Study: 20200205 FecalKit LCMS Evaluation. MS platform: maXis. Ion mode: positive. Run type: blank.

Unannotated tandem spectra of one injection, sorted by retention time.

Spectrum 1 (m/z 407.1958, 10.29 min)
80.919 18
123.017 17
134.978 25
163.113 19
195.042 20
205.030 17
221.098 32
223.083 29
237.090 21
272.959 23
277.133 20
340.145 17
349.182 27
405.164 60
405.236 19
405.257 22
405.328 18
407.194 100

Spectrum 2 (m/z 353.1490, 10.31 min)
80.915 14
90.948 13
139.015 14
147.093 13
158.942 42
163.051 22
169.027 13
221.099 43
226.934 30
233.101 25
251.110 15
293.123 36
294.173 17
295.100 16
351.133 18
351.173 65
351.207 20
353.149 100

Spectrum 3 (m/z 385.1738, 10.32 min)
80.918 40
90.948 23
123.014 47
137.032 29
155.117 12
158.944 18
182.986 13
211.059 13
250.994 16
255.112 26
309.123 18
319.106 18
327.166 16
383.126 21
383.160 43
383.195 64
383.268 50
385.176 100

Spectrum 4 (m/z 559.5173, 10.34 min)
90.947 15
161.996 12
184.050 12
191.007 24
197.060 20
210.096 13
211.080 21
216.911 15
226.937 26
283.104 12
309.004 14
318.158 12
352.893 23
353.068 12
440.996 12
557.296 45
557.498 13
559.515 100

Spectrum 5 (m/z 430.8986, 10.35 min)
80.916 16
83.020 15
90.948 28
123.019 21
138.039 25
158.944 67
161.000 14
161.991 13
186.989 13
212.086 14
226.935 100
227.014 13
237.131 14
429.137 24
429.192 13
429.235 30
429.289 47
429.326 25

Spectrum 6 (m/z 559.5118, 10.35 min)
80.917 12
198.981 7
216.903 7
217.069 5
226.935 6
228.945 7
243.926 6
245.064 5
349.182 6
352.895 6
376.058 5
425.212 6
427.228 7
556.543 8
557.197 7
557.297 23
557.495 6
559.516 100

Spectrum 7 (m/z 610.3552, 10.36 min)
80.917 37
209.065 52
216.905 62
218.901 44
223.081 55
226.934 100
255.110 64
279.109 40
315.182 35
323.134 43
340.964 37
343.163 42
379.183 40
409.191 34
437.217 42
607.311 44
607.363 58
608.341 34

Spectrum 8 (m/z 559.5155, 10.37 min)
80.916 6
109.040 4
181.067 5
211.076 5
216.908 5
231.036 5
238.102 4
279.152 4
304.939 5
338.150 6
389.159 5
421.265 5
445.036 5
463.246 4
556.502 5
557.328 14
557.417 10
559.516 100

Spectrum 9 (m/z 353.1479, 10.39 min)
80.917 70
90.947 32
158.941 13
159.949 16
181.066 23
200.107 13
211.077 15
215.963 13
216.910 56
226.938 54
233.099 15
285.059 18
293.126 23
317.162 14
329.959 14
351.167 100
351.204 24
351.231 22

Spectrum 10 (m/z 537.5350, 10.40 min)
123.016 28
158.945 29
209.060 20
216.910 19
221.100 16
226.936 25
235.123 15
237.091 18
251.110 19
255.110 19
256.956 19
281.285 18
282.270 100
283.267 23
385.175 25
399.046 15
535.287 59
537.534 64

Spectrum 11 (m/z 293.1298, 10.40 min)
90.946 48
99.087 19
107.056 15
111.053 15
123.012 20
153.030 15
158.048 15
158.943 93
218.128 15
226.934 100
234.107 15
235.076 37
235.119 36
237.093 23
238.096 18
275.113 22
291.145 22
291.178 37

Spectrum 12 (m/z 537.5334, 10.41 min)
135.058 19
165.033 18
200.929 13
209.062 14
211.079 13
217.033 14
226.943 18
237.095 25
255.119 12
267.109 14
281.280 52
282.268 100
283.265 13
335.178 21
535.232 15
535.272 22
535.326 16
537.531 24
